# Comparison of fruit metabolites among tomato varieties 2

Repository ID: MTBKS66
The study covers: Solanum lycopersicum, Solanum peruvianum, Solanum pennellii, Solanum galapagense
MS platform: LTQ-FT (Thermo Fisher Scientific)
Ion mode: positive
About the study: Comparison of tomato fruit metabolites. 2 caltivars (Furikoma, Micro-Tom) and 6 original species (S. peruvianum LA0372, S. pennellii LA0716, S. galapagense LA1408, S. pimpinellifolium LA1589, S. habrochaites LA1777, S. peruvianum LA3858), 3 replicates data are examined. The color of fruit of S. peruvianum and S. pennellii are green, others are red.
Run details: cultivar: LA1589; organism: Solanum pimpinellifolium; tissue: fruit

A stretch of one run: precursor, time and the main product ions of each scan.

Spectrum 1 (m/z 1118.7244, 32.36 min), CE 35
350.0984 66
395.2335 100
502.7395 65
770.1796 112
776.4047 155
794.2903 792
809.0905 150
818.6613 109
860.5139 83
920.7134 75
938.2244 173
956.2332 999
1018.3695 64
1064.5135 129

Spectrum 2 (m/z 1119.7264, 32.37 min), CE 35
485.4830 34
672.4473 27
674.3958 80
706.4325 122
777.5618 51
795.3228 625
819.5009 24
903.5811 54
921.4739 159
939.3167 79
956.6895 87
957.3878 999
1065.3086 47
1083.2217 100

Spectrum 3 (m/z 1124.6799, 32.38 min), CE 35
864.6368 24
995.6646 61
1038.7715 38
1062.6418 21
1065.7800 258
1066.6350 999
1067.5642 34
1096.6100 40
1106.5364 322

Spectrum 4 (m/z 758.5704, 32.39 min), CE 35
262.0923 92
308.1120 190
400.6919 117
478.3279 510
496.5039 999
502.4587 839
553.9054 251
575.5824 202
586.1824 174
596.3991 219
704.2917 142
711.3939 161
729.0248 157
740.4839 261

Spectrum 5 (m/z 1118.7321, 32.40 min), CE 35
684.0211 85
715.6991 114
716.8152 136
735.5103 118
794.4525 999
836.2098 139
851.0598 68
884.8025 92
920.2550 201
956.1985 959
956.8987 155
970.3663 128
1064.3846 104
1100.2483 119

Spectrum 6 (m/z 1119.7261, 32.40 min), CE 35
367.4005 25
688.8822 40
706.4062 129
777.1799 79
795.3552 669
818.0369 22
836.9608 32
837.6495 23
903.4930 101
921.5687 35
939.3534 60
956.6036 82
957.4540 999
1101.2083 82

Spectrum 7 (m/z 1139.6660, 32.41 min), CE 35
1010.4773 47
1053.5482 25
1081.5654 999
1082.6796 22
1111.6344 29
1121.6113 391

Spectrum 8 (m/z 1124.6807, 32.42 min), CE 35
994.8702 22
995.5969 57
1038.6917 35
1062.7812 22
1065.7262 163
1066.6216 999
1067.6604 26
1096.6351 33
1106.4893 268

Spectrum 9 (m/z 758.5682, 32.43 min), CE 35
249.1526 224
260.1130 224
328.1693 104
480.3874 118
496.5132 999
502.5277 395
514.4008 103
614.1112 182
618.4728 118
653.9686 107
667.5610 250
669.3122 239
706.4157 261
740.3555 457

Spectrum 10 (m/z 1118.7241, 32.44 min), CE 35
393.2774 209
420.1430 55
576.3732 61
610.1427 62
719.3338 49
760.4017 71
776.3447 62
794.1926 898
956.2571 999
971.3022 61
992.2401 238
1018.3508 65
1073.0342 61
1100.4095 133

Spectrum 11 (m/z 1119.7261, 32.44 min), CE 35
376.1859 79
533.5786 66
742.4972 56
760.2091 59
777.4419 59
795.3267 582
819.3345 95
903.4546 87
921.3282 74
957.1609 999
957.8000 54
991.3651 47
1056.0089 48
1083.1118 62

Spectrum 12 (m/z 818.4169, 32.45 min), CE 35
472.2955 83
642.3470 82
666.1041 185
680.0201 548
688.0107 87
722.4174 137
723.0315 93
736.6113 731
744.1900 170
744.9271 90
777.9243 565
786.6425 999
800.7975 123
801.5129 131

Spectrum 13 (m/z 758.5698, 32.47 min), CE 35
320.0874 156
456.5272 224
478.2432 355
496.3780 999
502.3122 636
503.0676 187
575.4694 912
596.3964 162
623.2649 252
663.1022 248
695.1850 215
719.7776 202
739.6188 205
740.6765 430

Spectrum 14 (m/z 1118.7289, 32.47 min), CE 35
483.4349 128
609.5444 54
682.3024 130
793.3347 50
794.4948 179
827.6306 79
860.4210 99
880.5388 125
893.4685 58
902.4001 114
938.0594 112
956.3339 999
1064.4086 47
1100.8243 242

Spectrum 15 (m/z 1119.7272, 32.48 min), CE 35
662.2764 55
706.6014 192
794.2064 67
795.2234 858
819.3871 68
837.5603 88
880.4816 150
921.4609 121
939.6243 88
956.6066 133
957.3112 999
957.9500 79
1083.6371 186
1101.4271 114

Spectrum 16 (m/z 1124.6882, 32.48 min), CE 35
864.4343 25
994.5996 24
995.5609 88
1038.5615 45
1066.0212 331
1066.6775 999
1067.7120 34
1096.2942 30
1106.5717 300

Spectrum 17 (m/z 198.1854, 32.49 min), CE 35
67.0015 165
69.0362 585
71.0033 139
81.1097 703
83.0539 999
107.0605 541
111.0589 461
114.1258 370
121.1148 704
125.1425 223
128.1650 220
156.1950 122
163.1660 185
180.2312 245

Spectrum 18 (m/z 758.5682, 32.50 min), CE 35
263.7791 217
422.3453 212
478.4974 999
496.4420 506
502.4615 711
560.2906 141
575.4140 167
578.4537 184
592.6853 590
599.1822 243
639.2216 178
646.5627 144
709.5220 221
740.3720 650

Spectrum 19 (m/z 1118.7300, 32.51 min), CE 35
535.5955 585
705.2476 242
717.2411 315
794.3351 836
826.2566 386
838.2969 563
909.7498 605
938.4889 539
951.3920 574
956.3839 999
957.6031 260
1008.2015 355
1065.0006 256
1100.0200 260

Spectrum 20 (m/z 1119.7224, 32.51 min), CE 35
412.4767 180
559.1970 103
656.5587 115
695.0796 137
750.0812 219
779.5234 103
795.3957 806
829.1715 213
885.3346 139
957.1821 999
1011.0491 77
1078.8983 124
1083.6079 81
1101.4734 113

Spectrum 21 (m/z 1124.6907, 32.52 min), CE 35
864.3988 26
994.5920 28
995.5737 74
1038.6030 54
1062.6858 21
1065.7850 411
1066.6431 999
1067.5734 37
1096.7493 34
1105.8306 91
1106.6362 262

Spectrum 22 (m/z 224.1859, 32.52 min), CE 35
142.0387 27
160.9093 31
178.1491 244
179.9065 27
183.0410 555
188.1807 38
189.0650 29
193.0155 43
196.1586 56
197.1039 76
206.1655 212
207.0905 979
207.9885 999
210.1889 114

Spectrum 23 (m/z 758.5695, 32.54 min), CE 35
414.3503 191
450.2667 163
478.4760 226
493.4034 164
496.2420 447
502.4399 999
528.7049 185
560.0197 145
575.2692 242
580.8484 141
596.3994 169
616.9650 163
722.2452 335
740.2607 493

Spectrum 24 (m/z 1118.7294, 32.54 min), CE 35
368.1726 303
422.4217 623
607.4655 354
648.6798 425
795.4301 528
798.9041 196
827.2773 254
920.3419 439
955.9426 999
956.6887 333
979.4777 381
989.2595 416
1046.3601 224
1082.0900 247

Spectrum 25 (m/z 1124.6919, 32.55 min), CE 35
864.5485 21
995.5183 91
1038.6378 34
1065.8259 230
1066.6399 999
1067.6620 29
1096.6069 37
1106.0150 56
1106.6760 241

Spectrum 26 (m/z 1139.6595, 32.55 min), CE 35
1010.4824 36
1053.6526 27
1081.5447 999
1082.6550 31
1111.4850 36
1121.5786 389

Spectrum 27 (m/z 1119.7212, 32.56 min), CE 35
419.9614 81
598.1035 49
609.5020 176
680.4862 83
706.5592 108
723.0900 43
743.8871 89
760.7715 85
777.5139 73
788.4745 108
795.2771 614
837.6594 135
957.2424 999
1099.6000 184

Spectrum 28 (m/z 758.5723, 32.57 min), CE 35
265.1668 227
429.3624 373
448.8094 224
478.3628 300
496.1573 750
502.3743 999
510.4011 320
520.3194 314
568.0876 188
599.5461 220
617.4357 397
704.2155 345
739.7169 417
740.5909 699

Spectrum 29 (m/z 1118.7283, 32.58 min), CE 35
589.6678 129
708.1439 109
746.3942 155
776.1099 269
794.5911 999
795.3221 125
799.4142 155
820.1030 176
826.7415 303
827.6985 289
883.6925 231
955.9797 645
1038.1550 208
1101.3872 129

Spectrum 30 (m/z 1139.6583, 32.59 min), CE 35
1010.5930 37
1053.4724 32
1081.5481 999
1082.6157 37
1111.6819 24
1121.5427 420

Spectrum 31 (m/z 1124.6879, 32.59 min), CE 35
899.5914 21
995.5464 75
1038.6342 34
1062.5632 21
1065.6616 107
1066.6196 999
1067.5758 38
1096.6202 39
1106.5785 276

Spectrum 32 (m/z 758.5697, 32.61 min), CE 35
258.1187 98
478.4506 124
496.4358 692
502.3232 999
532.3209 135
536.1777 287
553.3954 185
596.1605 265
660.2816 281
672.5496 98
676.6758 361
677.8375 209
722.0544 94
740.2366 232

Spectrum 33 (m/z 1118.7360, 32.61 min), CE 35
420.2235 81
664.8301 131
673.2047 187
680.3959 127
687.4457 119
705.6325 107
776.3446 246
794.3442 999
806.2336 66
827.0948 118
938.5430 156
956.2712 671
981.3230 96
996.6183 162

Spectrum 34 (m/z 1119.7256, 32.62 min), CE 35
436.9365 119
760.2457 227
795.4452 671
799.8842 129
837.6298 321
864.5562 157
943.2482 145
957.3208 999
962.2618 257
970.3516 220
1026.2465 227
1083.5464 209
1101.4282 303
1102.8176 165

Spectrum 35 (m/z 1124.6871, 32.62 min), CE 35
994.5660 29
995.6125 69
1038.6562 44
1065.6504 354
1066.6028 999
1067.6077 36
1096.6057 38
1105.7764 92
1106.6365 243

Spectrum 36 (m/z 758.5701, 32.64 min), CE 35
281.1593 192
443.2177 103
465.5240 87
468.5556 87
478.2367 874
496.2536 706
502.3693 999
575.4328 290
578.5639 186
590.0641 118
596.2262 610
630.1407 77
736.5456 170
740.4351 681

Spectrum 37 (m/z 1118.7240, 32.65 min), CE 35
418.4541 356
551.3245 88
611.3024 66
673.3951 69
794.5106 429
817.2676 96
831.2438 40
884.4564 276
956.4062 999
989.2537 177
1022.3683 39
1058.3013 148
1081.8792 39
1100.6866 83

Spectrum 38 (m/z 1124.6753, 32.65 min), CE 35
864.5410 25
994.5990 31
995.4960 85
1038.5782 37
1065.6382 315
1066.6462 999
1067.7063 34
1096.6538 41
1105.7969 73
1106.6470 236

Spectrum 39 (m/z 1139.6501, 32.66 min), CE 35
1010.5674 38
1053.5437 37
1081.5756 999
1082.5253 32
1111.6149 32
1121.6125 450

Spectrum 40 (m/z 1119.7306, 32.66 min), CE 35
629.5490 90
688.7420 81
706.3738 331
795.1992 999
819.6056 157
837.2953 90
868.4093 147
902.6198 138
905.4512 90
939.4658 99
957.3042 880
1083.4529 189
1091.7755 90
1101.0887 119

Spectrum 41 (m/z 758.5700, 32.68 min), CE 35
280.9423 223
363.0661 283
448.2767 292
478.3675 707
496.3499 736
502.5228 999
560.2303 552
565.8155 202
586.5923 200
617.2684 294
628.2590 250
695.1337 177
731.0577 306
740.4236 588

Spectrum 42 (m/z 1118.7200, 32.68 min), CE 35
489.4886 79
663.4816 51
706.8979 45
794.3006 624
818.4302 59
826.5392 48
836.2845 81
938.3420 55
956.2787 999
1018.5684 80
1047.4729 47
1074.4467 75
1082.1736 74
1091.2443 49

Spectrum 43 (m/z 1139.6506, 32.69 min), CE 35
1010.4854 43
1053.5769 35
1081.5015 999
1082.6394 22
1111.5979 28
1121.5630 394

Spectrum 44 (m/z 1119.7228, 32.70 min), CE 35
674.3162 44
706.6115 104
759.0148 59
777.3021 89
794.6266 262
795.2667 894
796.1703 48
939.5917 58
956.6757 250
957.4258 999
1033.0787 44
1035.2159 50
1054.4824 108
1075.9946 55

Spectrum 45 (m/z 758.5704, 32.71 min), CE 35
376.4553 147
414.9143 235
449.5524 152
478.5829 208
496.4435 575
498.2021 193
502.3845 480
539.3614 345
575.5463 999
586.5184 166
615.6909 243
628.8019 152
642.0655 151
722.3245 197

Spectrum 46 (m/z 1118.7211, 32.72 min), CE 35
514.2798 60
687.0391 44
689.0499 99
747.0967 44
774.0031 53
793.7874 139
794.3956 593
827.5878 156
902.1149 125
920.2112 84
924.5085 49
956.1799 999
1099.1708 43
1100.0901 54

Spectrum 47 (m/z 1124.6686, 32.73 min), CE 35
863.4760 26
864.5911 22
898.5409 21
994.5723 50
995.5815 69
1037.5837 25
1038.6355 41
1065.5903 741
1066.5786 999
1067.5239 25
1095.6094 29
1096.6448 37
1105.6182 150
1106.5912 247

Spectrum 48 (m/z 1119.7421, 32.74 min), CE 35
392.1920 35
674.2941 69
688.3842 41
706.4176 120
777.3454 96
795.3400 656
819.4633 43
903.2001 36
921.3677 86
938.8732 35
957.2207 999
1065.2739 37
1083.4696 38
1101.1991 49

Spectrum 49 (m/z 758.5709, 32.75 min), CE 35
280.8444 116
324.1994 223
335.4031 211
429.1892 126
461.2473 119
469.9784 179
496.3983 999
502.5224 784
575.5495 102
578.4030 103
693.4094 116
712.4590 468
722.4612 247
740.1108 168

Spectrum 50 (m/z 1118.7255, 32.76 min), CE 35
705.3591 84
775.9814 203
794.4385 780
797.6045 131
818.3669 172
869.3123 85
896.5985 62
902.4309 188
920.3104 122
956.1671 999
971.6842 76
1055.4746 135
1056.2009 65
1100.3624 98

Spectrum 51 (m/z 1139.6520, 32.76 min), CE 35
1010.5135 45
1053.5039 35
1081.5479 999
1082.6440 24
1111.5283 30
1121.5845 361

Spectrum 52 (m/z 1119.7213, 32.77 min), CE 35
674.3724 69
706.5422 243
740.5963 39
777.1371 109
795.2880 848
828.2629 36
837.5895 66
903.4318 61
921.3453 105
939.2988 116
957.2649 999
963.4696 42
1083.4807 62
1085.2483 33

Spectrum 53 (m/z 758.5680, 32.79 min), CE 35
281.1896 105
429.3778 120
447.8033 135
478.4829 208
496.5980 320
502.4853 999
520.3353 273
571.2028 107
596.3203 226
640.4320 99
706.3830 172
712.3474 121
723.5929 146
740.5319 110

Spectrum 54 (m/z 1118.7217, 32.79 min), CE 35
611.7123 60
705.6955 49
776.4597 48
793.6974 149
794.4055 800
806.4131 75
818.5554 48
827.3843 44
836.4076 102
902.4636 64
914.6332 75
938.2909 52
956.3671 999
1011.6455 59

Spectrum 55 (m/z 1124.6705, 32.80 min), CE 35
864.5803 25
994.5939 46
995.5831 62
1038.7163 44
1065.5248 509
1066.5728 999
1067.6177 31
1095.6803 22
1096.7654 38
1105.7603 135
1106.6123 230

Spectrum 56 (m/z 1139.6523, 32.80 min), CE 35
1010.5812 52
1053.5912 33
1080.9734 40
1081.5828 999
1082.7251 23
1111.5952 27
1121.6012 416

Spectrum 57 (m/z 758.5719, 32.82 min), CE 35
281.3061 484
324.9603 341
397.2748 435
417.7594 342
458.0394 260
478.3255 414
496.3462 451
502.3596 685
516.3516 244
578.3647 999
594.8266 320
596.0732 299
660.6692 237
676.6176 275

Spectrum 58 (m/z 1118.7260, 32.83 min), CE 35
589.4888 51
731.1038 53
775.2548 50
776.1083 76
794.2640 976
817.9603 51
863.4318 84
884.5026 52
902.5486 61
956.4115 999
988.6810 84
1082.5657 91
1087.0905 88
1100.5901 71

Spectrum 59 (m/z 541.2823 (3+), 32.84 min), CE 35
491.3226 107
497.8173 35
509.6636 94
525.6695 51
680.0363 39
736.5131 999

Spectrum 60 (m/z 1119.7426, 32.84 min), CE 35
674.3915 82
705.9202 104
706.6740 69
777.0232 141
777.9479 66
794.4630 152
795.3492 774
885.2422 96
939.5352 100
956.0001 74
957.3861 999
988.3510 41
999.3140 31
1083.0619 54

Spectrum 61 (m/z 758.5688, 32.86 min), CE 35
281.1542 346
422.0303 246
478.4754 253
494.7313 159
496.2595 817
502.2897 999
520.3757 287
583.3941 184
640.4099 173
658.0899 167
668.4232 180
674.4531 232
721.7927 198
740.5440 274

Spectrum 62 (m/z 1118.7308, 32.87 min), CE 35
660.3745 66
673.4634 61
696.2988 106
704.9100 68
781.4856 133
794.0028 559
794.6608 224
836.3580 179
864.5245 128
871.4995 107
956.2433 999
1074.1304 105
1086.8530 100
1100.5393 110

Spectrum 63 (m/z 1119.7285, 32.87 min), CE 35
688.6168 38
706.9057 111
708.3160 43
777.0448 46
784.2153 37
794.1611 76
795.2784 585
837.5135 43
939.3057 42
956.6340 66
957.3297 999
1065.2407 48
1083.8257 70
1101.1180 42

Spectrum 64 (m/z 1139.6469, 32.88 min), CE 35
1010.6750 38
1053.5947 33
1081.5706 999
1082.5208 28
1111.5979 27
1121.5513 378

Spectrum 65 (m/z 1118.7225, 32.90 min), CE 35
369.2799 138
542.3417 165
666.2119 144
776.6529 48
794.3978 999
836.6058 114
860.3356 350
867.4620 60
902.6216 413
927.5560 134
937.7383 110
938.5605 87
956.2863 906
1100.6906 80

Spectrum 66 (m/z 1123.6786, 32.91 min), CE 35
994.5513 37
995.5527 64
1037.6143 20
1038.6309 45
1065.5793 564
1066.5620 999
1067.5615 32
1095.6180 21
1096.6011 39
1105.6528 133
1106.6316 251

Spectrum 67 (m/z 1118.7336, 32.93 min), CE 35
629.5681 216
705.5674 149
794.3169 999
827.0297 136
829.8081 153
907.5602 261
928.5714 240
956.4967 561
987.6118 213
1031.4802 457
1056.8175 149
1101.0083 384

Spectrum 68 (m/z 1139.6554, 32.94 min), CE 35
1010.4247 55
1053.6951 32
1081.5270 999
1082.4778 32
1111.6577 40
1121.5712 362

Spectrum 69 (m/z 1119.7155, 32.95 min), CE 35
441.3074 21
672.3270 22
674.5734 28
706.3261 97
795.2684 739
819.4709 31
837.5118 53
885.3951 28
921.5029 93
939.3325 48
956.7054 37
957.3190 999
1065.4027 49
1082.9730 38

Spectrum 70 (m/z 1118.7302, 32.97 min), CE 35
674.5081 42
706.4333 84
795.3350 754
819.4812 31
903.4484 57
921.3501 53
939.3923 44
957.2400 999
1065.2745 24
1083.3975 54
1101.2729 23

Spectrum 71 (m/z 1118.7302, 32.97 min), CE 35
502.5706 634
551.0473 337
610.3019 428
655.5959 187
686.4184 163
745.2851 397
746.3284 178
779.3727 338
794.5783 484
836.2258 197
890.5546 367
938.9735 165
956.3453 999
1100.2997 231

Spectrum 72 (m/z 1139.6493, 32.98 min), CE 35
1010.4446 42
1053.5538 28
1081.5557 999
1082.7034 25
1111.6058 31
1121.6008 381

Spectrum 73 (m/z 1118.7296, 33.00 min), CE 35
417.3575 575
580.2301 167
632.4860 501
635.1809 366
650.2195 214
662.5229 384
792.5853 198
794.5693 682
818.5525 619
842.7213 332
943.0975 497
1100.5746 999

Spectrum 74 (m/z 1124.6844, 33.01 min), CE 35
863.5746 21
864.6149 21
994.6304 37
995.6130 73
1038.6807 29
1065.5922 510
1066.6035 999
1067.5542 40
1096.6506 31
1105.7428 128
1106.6273 234

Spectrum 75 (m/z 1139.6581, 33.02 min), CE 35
1010.6217 28
1053.6060 30
1081.5499 999
1082.4993 28
1111.5057 31
1121.5527 390

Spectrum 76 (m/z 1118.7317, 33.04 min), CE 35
506.2383 217
634.0850 136
731.4625 533
737.7509 220
794.2842 429
844.1888 123
912.5723 414
920.7217 331
956.1066 999
974.6238 147
1003.4082 289
1049.2487 521
1086.3625 279
1100.7626 143

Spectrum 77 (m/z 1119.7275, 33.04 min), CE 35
674.3326 49
706.4507 92
777.3467 48
795.3053 705
819.4214 22
837.2413 36
885.4172 24
903.3058 58
921.4053 79
939.1719 30
956.6713 41
957.3727 999
1065.3442 35
1083.4248 59

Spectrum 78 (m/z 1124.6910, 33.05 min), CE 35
864.5817 22
994.5369 26
995.5935 78
1038.6528 44
1065.7568 418
1066.6521 999
1067.6162 33
1096.6525 35
1105.6528 75
1106.6338 254

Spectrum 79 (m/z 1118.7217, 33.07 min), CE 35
519.0261 293
687.8297 482
729.1985 753
794.2933 477
815.0366 201
825.1163 144
907.5833 197
938.3048 528
956.3345 999
987.8204 400
1006.6464 220
1100.7515 715

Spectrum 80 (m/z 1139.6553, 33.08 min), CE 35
1010.5809 40
1053.6595 35
1081.5662 999
1082.6289 32
1111.5532 25
1121.5685 368

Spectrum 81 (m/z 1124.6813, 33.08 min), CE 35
994.5950 45
995.6145 65
1038.7002 36
1065.5586 432
1066.5806 999
1067.7190 29
1096.6509 27
1105.7234 118
1106.6350 249

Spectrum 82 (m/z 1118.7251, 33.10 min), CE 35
529.2712 238
555.2163 188
631.4677 125
664.6297 149
732.0457 130
776.4252 150
794.3047 540
810.9692 172
817.2964 244
827.3879 235
956.2903 999
957.3757 115
962.6041 145
1043.4614 133

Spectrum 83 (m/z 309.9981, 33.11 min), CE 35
175.0250 33
176.9494 51
201.9405 93
203.9531 160
208.1210 56
209.1297 48
211.0940 31
243.9911 240
245.2072 68
246.0522 519
247.0969 97
267.9213 421
281.9660 999
292.1813 38

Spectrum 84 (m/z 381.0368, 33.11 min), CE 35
311.9761 295
312.9983 999

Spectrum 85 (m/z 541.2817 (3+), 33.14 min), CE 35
491.3450 117
497.7189 28
509.7078 78
525.2677 34
525.8981 34
582.7309 21
680.0610 44
736.5491 999
737.4359 27

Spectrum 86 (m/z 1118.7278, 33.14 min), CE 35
485.3746 508
663.9833 142
705.6329 95
736.7538 344
771.6710 152
794.1904 181
827.5769 140
909.4598 159
953.5476 107
955.2341 524
956.2751 999

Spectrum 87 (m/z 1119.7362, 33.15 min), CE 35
672.7780 33
706.4148 45
777.3116 28
795.3172 959
798.8001 28
819.4525 54
861.2843 31
902.8657 27
903.5602 89
921.3110 53
947.1442 29
957.3911 999
1061.6838 27
1083.3416 129

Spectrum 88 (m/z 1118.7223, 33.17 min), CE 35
444.0536 227
505.5661 269
663.4946 86
681.9955 300
686.9406 106
690.5071 93
702.2843 181
794.1702 594
795.4696 377
817.5116 250
956.5936 999
998.6077 152
1006.5396 293
1086.3788 181

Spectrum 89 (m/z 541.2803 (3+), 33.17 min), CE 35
491.3983 107
497.6555 40
509.6773 85
525.6553 67
680.0381 44
736.5379 999
737.5107 25

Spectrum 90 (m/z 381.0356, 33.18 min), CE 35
312.0000 319
312.9895 999

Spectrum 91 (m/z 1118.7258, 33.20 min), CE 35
485.3439 334
610.7941 53
675.4807 319
794.7168 239
846.6489 243
881.4341 103
908.5116 553
938.9403 83
954.4891 95
956.5321 999
999.8191 382
1082.3864 236
1100.2704 206
